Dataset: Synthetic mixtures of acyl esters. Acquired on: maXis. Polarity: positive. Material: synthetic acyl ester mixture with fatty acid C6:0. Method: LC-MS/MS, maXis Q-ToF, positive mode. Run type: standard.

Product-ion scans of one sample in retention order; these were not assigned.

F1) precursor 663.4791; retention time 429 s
  Peak m/z     I(rel)
---------------------
  265.1400         13
  293.1723          1
  324.3290          4
  325.3276          1
  342.3369          2
  419.3162          4
  420.3148          1
  421.3367          5
  422.3287          2
  437.2851          2
  535.3995          6
  536.3989          1
  547.3985         34
  548.3977         10
  549.4016          2
  599.4282          1
  661.3577          1
  661.4444          2
  661.4973          3
  661.5380          2
  663.4781        100

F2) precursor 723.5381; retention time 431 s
  Peak m/z     I(rel)
---------------------
  265.1423          1
  282.2766          1
  379.2147          2
  479.3358          1
  720.5526          1
  721.3911          1
  721.4967          8
  723.5380        100

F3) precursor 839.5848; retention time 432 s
  Peak m/z     I(rel)
---------------------
  241.2164          4
  251.1233          6
  329.1572          9
  384.1723          4
  457.2841          4
  512.3159          4
  577.4442          4
  607.4266         11
  608.4162          4
  711.4896          4
  712.4995          4
  720.5051          6
  721.5220          5
  723.5009         17
  724.4985         10
  725.5222          8
  835.5816          8
  836.5914         38
  837.6030         27
  839.5833        100

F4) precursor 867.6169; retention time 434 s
  Peak m/z     I(rel)
---------------------
  329.1549          3
  563.4266          4
  751.5328         16
  752.5339          5
  753.5449          2
  864.6000          3
  867.6168        100

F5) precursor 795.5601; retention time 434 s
  Peak m/z     I(rel)
---------------------
  209.0770          6
  351.2531          7
  357.2838         22
  358.2840         13
  469.3216         14
  470.3332          8
  563.3887          9
  667.4722         20
  668.4791          9
  679.4816         27
  680.4882         14
  681.4936         17
  682.5173         11
  793.5689          7
  795.5562        100

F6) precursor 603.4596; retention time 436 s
  Peak m/z     I(rel)
---------------------
  281.1726         79
  282.1763         15
  295.1873          7
  309.2021          2
  345.2778          6
  487.3752          7
  488.3796          2
  561.4070          2
  603.4598        100

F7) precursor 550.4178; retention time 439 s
  Peak m/z     I(rel)
---------------------
  149.1348         23
  163.1479         13
  219.2118         13
  237.2212         15
  263.2306          8
  269.2468          8
  270.2450          7
  298.3464         13
  305.1408          7
  365.2655         16
  547.4009         10
  548.3688         11
  548.4160         12
  550.4172        100

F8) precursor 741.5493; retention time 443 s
  Peak m/z     I(rel)
---------------------
  397.2669          1
  477.3907          2
  485.3514          1
  513.3516          2
  514.3549          2
  686.1486          2
  738.5565         19
  739.5591         12
  741.5480        100

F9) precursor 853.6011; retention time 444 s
  Peak m/z     I(rel)
---------------------
  313.1660          2
  481.4234          2
  485.3134          1
  591.4648          3
  592.4401          1
  621.4352          8
  622.4428          2
  737.5168         21
  738.5215          9
  739.5242          4
  849.5991          2
  850.6044          4
  851.5140          1
  851.6190          4
  853.6012        100

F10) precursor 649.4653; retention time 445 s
  Peak m/z     I(rel)
---------------------
  149.1335          4
  161.0581          2
  251.1267          2
  253.1407          2
  254.2470          3
  255.1212          2
  255.2512          2
  272.2561          2
  307.1888         36
  308.1935         10
  350.3410          5
  351.3513          2
  365.2659          2
  419.3079          2
  423.3097          2
  447.3448          2
  461.3649          2
  479.3333         17
  533.3804          5
  534.3893          2
  647.4426          3
  649.4642        100

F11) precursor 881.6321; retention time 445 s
  Peak m/z     I(rel)
---------------------
  311.1483          1
  313.1622          1
  379.2878          1
  444.2892          1
  525.3503          1
  591.4631          2
  592.4642          1
  765.5485         12
  766.5544          7
  767.5590          1
  877.6596          1
  878.6425          1
  879.6399          2
  881.6308        100

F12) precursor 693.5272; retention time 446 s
  Peak m/z     I(rel)
---------------------
  251.1233          1
  253.1397          1
  309.2026          1
  323.2183          1
  355.2632          2
  356.2649          1
  367.2099          5
  377.2608          1
  405.2993          1
  461.3619          1
  479.3353          2
  480.3381          1
  493.3515          2
  507.3673          2
  521.3772          3
  575.4313          4
  576.4379          2
  690.5237          1
  691.5127         37
  693.5273        100

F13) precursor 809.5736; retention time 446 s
  Peak m/z     I(rel)
---------------------
  355.2613          3
  435.2578          2
  441.2769          3
  497.3322          1
  577.4069          8
  578.4131          6
  693.4895         26
  694.4906         12
  695.5046         12
  696.4958          2
  806.5811          4
  807.5468          2
  807.6010          2
  809.5741        100

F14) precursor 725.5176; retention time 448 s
  Peak m/z     I(rel)
---------------------
  609.4317          1
  609.4691          2
  610.4748          1
  722.5182          1
  723.5327          1
  725.5166        100

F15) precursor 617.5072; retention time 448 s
  Peak m/z     I(rel)
---------------------
  281.1723         37
  282.1757          7
  295.1887        100
  296.1925         21
  297.1957          2
  321.2413          3
  345.2778          7
  419.3128          3
  420.3146          2
  501.3929         47
  502.3962         17
  503.3973          4
  540.0114          5
  575.4276          4

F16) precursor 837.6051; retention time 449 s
  Peak m/z     I(rel)
---------------------
  279.1206          1
  295.1532          4
  563.4316          1
  564.4401          1
  577.4414          4
  578.4493          2
  721.4457          1
  721.5225         15
  722.5298          8
  723.5239          3
  833.6171          1
  834.6135          5
  835.5643          2
  835.6249          5
  837.6053        100

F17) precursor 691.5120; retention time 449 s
  Peak m/z     I(rel)
---------------------
  149.1310          3
  253.1408          4
  321.2017          4
  367.2069          7
  423.2704          4
  461.3705          4
  507.3610          3
  535.3839          4
  549.4078          7
  575.4239          6
  576.4268          5
  689.5350         15
  691.5135        100

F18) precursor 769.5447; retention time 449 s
  Peak m/z     I(rel)
---------------------
  217.1047         10
  369.2984          2
  428.3924          2
  429.3903          2
  499.3788          3
  533.3879          2
  623.4532          3
  624.4505          2
  650.4666          4
  651.4794         29
  652.4860         17
  653.4860          4
  766.5524          8
  767.4619          3
  767.5641        100

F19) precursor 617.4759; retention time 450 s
  Peak m/z     I(rel)
---------------------
  179.1035          1
  245.2288          1
  263.2375          1
  281.1723         14
  282.1761          2
  295.1893         36
  296.1927          6
  309.2048         12
  310.2084          2
  323.2209          4
  331.2625          1
  345.2760          2
  359.2902          1
  419.3144          1
  455.9883          1
  501.3918         15
  502.3984          4
  540.0061          2
  575.4293          1
  617.4758        100

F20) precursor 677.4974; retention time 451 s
  Peak m/z     I(rel)
---------------------
  309.2046          4
  335.2242          3
  391.2832         19
  392.2861          4
  393.2953          2
  405.2972          6
  419.3138          3
  423.2638          3
  451.3080          3
  465.3222         11
  466.3224          4
  479.3316          3
  547.3952          7
  548.4033          3
  561.4166          8
  562.4182          4
  563.4308          6
  564.4282          3
  565.4448         18
  566.4474          3
  675.5114          3
  677.4963        100

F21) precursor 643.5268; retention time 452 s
  Peak m/z     I(rel)
---------------------
  159.1170          2
  321.2429         28
  322.2437         10
  341.2977          3
  345.2722          6
  528.4385          4
  601.4852          3
  640.5188          2
  641.5400          2
  643.5273        100

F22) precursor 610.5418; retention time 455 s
  Peak m/z     I(rel)
---------------------
  147.0664          7
  149.0441         15
  167.0564         11
  221.0848         19
  225.0434          6
  239.0955         32
  240.0969          6
  267.0005         14
  281.0517         17
  285.0110         38
  286.0120          8
  287.0074          5
  299.0614         32
  300.0628          7
  301.0597          6
  344.9774          7
  355.0705        100
  356.0714         32
  357.0696         17
  400.9866          9
  415.0379          9
  418.9973         12

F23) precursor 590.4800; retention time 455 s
  Peak m/z     I(rel)
---------------------
  149.1336         26
  151.1138         28
  175.1453         23
  187.1482         21
  235.1674         22
  323.2693         63
  324.2774         37
  341.2810         38
  342.2909         24
  359.2924         38
  415.3590        100
  590.4819         66

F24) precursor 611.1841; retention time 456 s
  Peak m/z     I(rel)
---------------------
  147.0653         10
  149.0446         18
  167.0556         15
  221.0849         23
  239.0953         45
  240.0969         11
  267.0000         14
  281.0515         19
  285.0101         46
  286.0099         11
  287.0083          7
  299.0622         44
  300.0641         11
  301.0598          6
  355.0708        100
  356.0708         34
  357.0697         22
  400.9839         12
  415.0360          8
  418.9960         12
  419.9959          6
  608.4827          6

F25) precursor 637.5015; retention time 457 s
  Peak m/z     I(rel)
---------------------
  393.2889          1
  518.4285          2
  519.4498          1
  521.3461          2
  521.4175         55
  522.4208         24
  523.4298          3
  573.4526          2
  633.5049          2
  634.5068         36
  635.4436          5
  635.5130         11
  637.5007        100

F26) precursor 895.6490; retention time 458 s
  Peak m/z     I(rel)
---------------------
  181.0830          1
  311.1488          2
  313.1660          1
  605.4717          2
  606.4830          1
  607.4844          1
  627.4165          1
  663.4790          1
  779.5628         15
  780.5663          6
  781.5791          3
  893.6161          6
  894.1174          3
  895.6473        100

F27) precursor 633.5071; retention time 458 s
  Peak m/z     I(rel)
---------------------
  305.2428          1
  331.2206          1
  421.3288         15
  422.3329          5
  449.3603          1
  489.3867          1
  503.4121          1
  517.3434          1
  517.4240         17
  518.4287          5
  519.4261          1
  521.4135          4
  522.4389          1
  631.5296          3
  633.5059        100

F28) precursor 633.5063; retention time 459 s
  Peak m/z     I(rel)
---------------------
  253.1756          1
  305.2448          3
  346.7861          1
  421.3301         29
  422.3341          8
  423.3350          1
  435.3451          1
  449.3597          1
  503.3990          1
  517.4230         22
  518.4250          9
  519.4328          2
  521.4183          1
  631.5282          2
  633.5074        100

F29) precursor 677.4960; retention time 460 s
  Peak m/z     I(rel)
---------------------
  253.1420          2
  281.1704          2
  307.1884         18
  308.1938          6
  323.2241          4
  367.2125          4
  391.2813          2
  393.3039          3
  409.2939          2
  423.3080          2
  447.3469          5
  507.3658         10
  508.3689          4
  558.4557          4
  561.4153         15
  562.4148          6
  563.4202          2
  589.5151          5
  605.4720          2
  674.5410         17
  675.5463          7
  677.4969        100

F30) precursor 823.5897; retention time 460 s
  Peak m/z     I(rel)
---------------------
  455.2954          2
  497.3543          2
  551.3901          1
  591.4229         14
  592.4236          5
  695.5084          1
  707.5081         32
  708.5078         14
  709.5211          8
  710.5231          2
  711.5186          1
  821.5754          2
  823.5912        100

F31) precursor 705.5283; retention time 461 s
  Peak m/z     I(rel)
---------------------
  253.1416          2
  295.1945          2
  307.1873          4
  308.1974          2
  337.2338          2
  367.2082          5
  419.3114          2
  421.3210          2
  433.3307          2
  437.2878          3
  447.3472          2
  451.3063          2
  452.3112          3
  493.3579          3
  535.3980          5
  536.4011          2
  549.4124          3
  589.4454         17
  590.4390          2
  591.4618          2
  703.5842          9
  705.5267        100

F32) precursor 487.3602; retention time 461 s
  Peak m/z     I(rel)
---------------------
  358.6666          2
  487.3605        100

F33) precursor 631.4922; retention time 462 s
  Peak m/z     I(rel)
---------------------
  295.1890         13
  296.1915          3
  309.2042         34
  310.2075          4
  345.2768          2
  359.2909          1
  379.2830         39
  380.2868          7
  419.3144          4
  420.3216          1
  421.3293          2
  515.4079         22
  516.4105          7
  517.4180          3
  589.4512          1
  631.4922        100

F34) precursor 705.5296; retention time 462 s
  Peak m/z     I(rel)
---------------------
  307.1893         10
  308.1928          2
  309.1992          2
  335.2209          2
  349.2374          2
  367.2136          2
  379.2830          1
  419.3155          4
  420.3262          1
  421.3325          3
  451.3026          1
  475.3684          2
  535.3935          5
  536.4077          1
  549.4157          3
  589.4462         16
  590.4457          8
  703.4661          2
  703.5850         16
  705.5287        100

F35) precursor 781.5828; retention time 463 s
  Peak m/z     I(rel)
---------------------
  437.4516          3
  547.4036          5
  591.4637          2
  637.4650          2
  651.4728          2
  663.4845          7
  664.4837          3
  665.4940         25
  666.4996         12
  667.5001          3
  778.5848          5
  779.5626         23
  781.5813        100

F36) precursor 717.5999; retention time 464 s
  Peak m/z     I(rel)
---------------------
  439.2043          3
  463.3763          5
  464.3765          4
  495.2673         20
  551.3327         19
  552.3381          3
  607.3901         23
  663.4541         14
  715.5905          1
  717.6008        100

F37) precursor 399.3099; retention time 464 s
  Peak m/z     I(rel)
---------------------
  397.2877          5
  399.3094        100

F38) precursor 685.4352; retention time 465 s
  Peak m/z     I(rel)
---------------------
  685.4357        100

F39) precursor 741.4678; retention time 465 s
  Peak m/z     I(rel)
---------------------
  439.2032         16
  440.2050          4
  495.2658         86
  496.2697         25
  497.2733          4
  551.3286        100
  552.3298         41
  553.3330          8
  607.3910         91
  608.3942         38
  609.3992          8
  663.4531         62
  664.4568         25
  665.4614          6
  738.5518          6
  739.5705          4

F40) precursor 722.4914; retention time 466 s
  Peak m/z     I(rel)
---------------------
  383.1372          2
  439.2039         20
  440.2097          4
  495.2658         90
  496.2690         27
  497.2692          5
  551.3289        100
  552.3331         39
  553.3347          9
  607.3910         92
  608.3948         40
  609.3983          8
  663.4532         59
  664.4595         27
  665.4653          7
  685.4356         65
  686.4412         12
  719.5566          3
  719.6093          7
  720.6031          3

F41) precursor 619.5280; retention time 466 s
  Peak m/z     I(rel)
---------------------
  161.1345          2
  281.1730         13
  282.1782          3
  295.1894         37
  296.1913          6
  319.2569          2
  323.2548         15
  324.2621          3
  393.9751          4
  415.9777          2
  455.9899          4
  475.9978          3
  477.9940          4
  502.4161          3
  503.4078          7
  540.0046         16
  541.0180          2
  558.0096          4
  577.4464          3
  617.4301          3
  617.5132         13
  619.5202        100

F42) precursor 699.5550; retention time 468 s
  Peak m/z     I(rel)
---------------------
  303.2294          6
  304.2409          1
  419.3146         32
  420.3167          8
  421.3226          1
  583.4695         19
  584.4725         12
  696.5486          4
  697.5560          3
  697.6254          1
  699.5567        100

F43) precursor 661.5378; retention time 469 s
  Peak m/z     I(rel)
---------------------
  167.1409          1
  328.3262          1
  356.2780          1
  377.2634          1
  379.2837         32
  380.2849          6
  381.2591          1
  381.2878          1
  383.1422          1
  391.2914          1
  395.2801          1
  439.2042          6
  495.2644         11
  496.2669          3
  545.4520         11
  546.4499          5
  551.3328          6
  552.3301          2
  591.4545          1
  607.3892          5
  658.5471          1
  661.5370        100

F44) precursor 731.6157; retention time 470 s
  Peak m/z     I(rel)
---------------------
  463.3713          8
  731.6181        100

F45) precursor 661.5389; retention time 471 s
  Peak m/z     I(rel)
---------------------
  177.1633          2
  241.2130          2
  265.2567          2
  266.2610          2
  295.1881          4
  379.2817         44
  380.2877         12
  381.2845          2
  439.2079          2
  475.3761          3
  495.2641          7
  544.4774          2
  545.4581          3
  551.3244          3
  575.4978          6
  659.4789          2
  659.5888          3
  661.5368        100

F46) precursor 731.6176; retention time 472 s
  Peak m/z     I(rel)
---------------------
  463.3777          5
  464.3799          1
  477.3908          2
  728.5640          1
  729.6412          1
  731.6176        100

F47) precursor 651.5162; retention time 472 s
  Peak m/z     I(rel)
---------------------
  181.0881          2
  237.1065          2
  254.2490          7
  295.1169          1
  375.2902          1
  393.2904          1
  532.4448          5
  535.3431          1
  535.4340         53
  536.4414         13
  537.4401          4
  587.4625          2
  647.5290          1
  648.5278         56
  649.3140          1
  649.4478         19
  649.5273         19
  651.5173        100

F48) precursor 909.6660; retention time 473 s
  Peak m/z     I(rel)
---------------------
  379.2829          4
  619.4885          6
  793.5776          9
  794.5828         10
  907.7079          6
  909.6707        100

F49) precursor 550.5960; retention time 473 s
  Peak m/z     I(rel)
---------------------
  179.0687          2
  235.1335          3
  298.3477          5
  299.3456          4
  326.3390          4
  495.5298          2
  547.3703          6
  548.3815          4
  550.6008        100

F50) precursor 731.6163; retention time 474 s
  Peak m/z     I(rel)
---------------------
  291.2321          1
  463.3760          4
  464.3778          2
  477.3958          2
  617.4600          1
  729.6164          1
  731.6171        100

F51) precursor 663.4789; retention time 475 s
  Peak m/z     I(rel)
---------------------
  157.1288         21
  181.1638         23
  191.1795         29
  193.0855         22
  209.1913         25
  247.2397        100
  265.2488         55
  283.2650         29
  495.2597         38
  496.2702         23
  575.4957         36
  608.4271         22
  660.5551         24
  661.4382         29
  661.5229         44

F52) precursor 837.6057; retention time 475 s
  Peak m/z     I(rel)
---------------------
  605.4390         15
  606.4421          5
  607.4379          2
  721.5194         34
  722.5201         10
  723.5410          9
  724.5367          4
  837.6070        100

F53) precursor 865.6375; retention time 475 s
  Peak m/z     I(rel)
---------------------
  237.1098          4
  295.1511          5
  591.4558          2
  749.5549         15
  750.5603          7
  751.5636          3
  865.6373        100

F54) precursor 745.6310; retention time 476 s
  Peak m/z     I(rel)
---------------------
  304.2654          2
  407.3168          3
  477.3984          5
  478.3996          5
  743.6033          4
  745.6308        100

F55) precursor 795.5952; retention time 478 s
  Peak m/z     I(rel)
---------------------
  215.1301          2
  217.1035          3
  561.4034          8
  562.4138          2
  677.5001          9
  678.4978          4
  679.4335          2
  679.5109         27
  680.5148         11
  681.5239          3
  792.5682          7
  793.5778         34
  795.5953        100

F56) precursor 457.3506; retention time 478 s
  Peak m/z     I(rel)
---------------------
  457.3507        100

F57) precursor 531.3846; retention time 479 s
  Peak m/z     I(rel)
---------------------
  197.0793          3
  529.3740          3
  531.3851        100

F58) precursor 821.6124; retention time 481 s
  Peak m/z     I(rel)
---------------------
  591.4455          1
  705.5269         23
  706.5296         10
  818.6133          2
  818.6917          2
  819.5919          8
  821.6119        100

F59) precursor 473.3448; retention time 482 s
  Peak m/z     I(rel)
---------------------
  471.3272          6
  473.3456        100

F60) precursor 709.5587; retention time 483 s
  Peak m/z     I(rel)
---------------------
  367.2065          7
  428.3897          5
  593.4750         45
  594.4716         14
  706.5342         41
  707.4960         48
  709.5544        100
